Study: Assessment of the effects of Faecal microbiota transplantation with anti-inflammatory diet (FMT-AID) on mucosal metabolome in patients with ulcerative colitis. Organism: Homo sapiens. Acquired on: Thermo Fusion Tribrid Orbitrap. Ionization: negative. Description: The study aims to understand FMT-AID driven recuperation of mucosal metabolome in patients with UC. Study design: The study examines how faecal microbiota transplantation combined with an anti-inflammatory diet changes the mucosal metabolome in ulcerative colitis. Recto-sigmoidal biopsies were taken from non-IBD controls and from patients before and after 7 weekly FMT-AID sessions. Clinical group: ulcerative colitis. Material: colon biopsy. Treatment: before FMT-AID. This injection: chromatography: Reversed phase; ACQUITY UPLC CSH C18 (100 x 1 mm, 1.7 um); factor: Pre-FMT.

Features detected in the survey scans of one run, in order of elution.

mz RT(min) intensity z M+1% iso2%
375.8781 3.07 1.2e4 - - -
262.9119 3.07 1.0e4 - - -
148.9389 3.07 7.0e3 - - -
508.8763 3.07 6.6e3 - - -
186.8880 3.07 6.6e3 - - -
385.8679 3.07 6.1e3 - - -
91.0129 3.10 3.9e4 - - -
316.9481 3.10 2.2e4 - - -
241.8921 3.10 1.5e4 - - -
208.9346 3.10 1.3e4 - - -
359.8712 3.10 1.1e4 - - -
446.9061 3.10 1.0e4 - - -
433.8717 3.10 8.7e3 - - -
391.9005 3.10 8.5e3 - - -
286.0254 3.10 8.3e3 - - -
237.9078 3.10 8.1e3 - - -
194.0459 3.10 7.6e3 - - -
113.0606 3.10 7.1e3 - - -
233.9105 3.10 7.0e3 - - -
134.8647 3.10 6.9e3 - - -
176.0353 3.10 6.6e3 - - -
132.0746 3.10 6.2e3 - - -
139.0148 3.10 5.9e3 - - -
303.9137 3.12 4.3e4 - - -
368.9995 3.12 3.0e4 - - -
159.8938 3.12 1.3e4 - - -
322.8870 3.12 1.1e4 - - -
163.8973 3.12 1.0e4 - - -
232.9351 3.12 9.9e3 - - -
102.9327 3.12 7.9e3 - - -
268.8685 3.12 7.8e3 - - -
384.9355 3.12 7.4e3 - - -
205.0870 3.12 6.1e3 - - -
135.9019 3.12 6.0e3 - - -
297.9009 3.12 5.7e3 - - -
300.9023 3.12 5.2e3 - - -
146.9232 3.15 2.9e4 - - -
172.0615 3.15 1.0e4 - - -
403.8786 3.15 9.4e3 - - -
252.9036 3.15 9.1e3 - - -
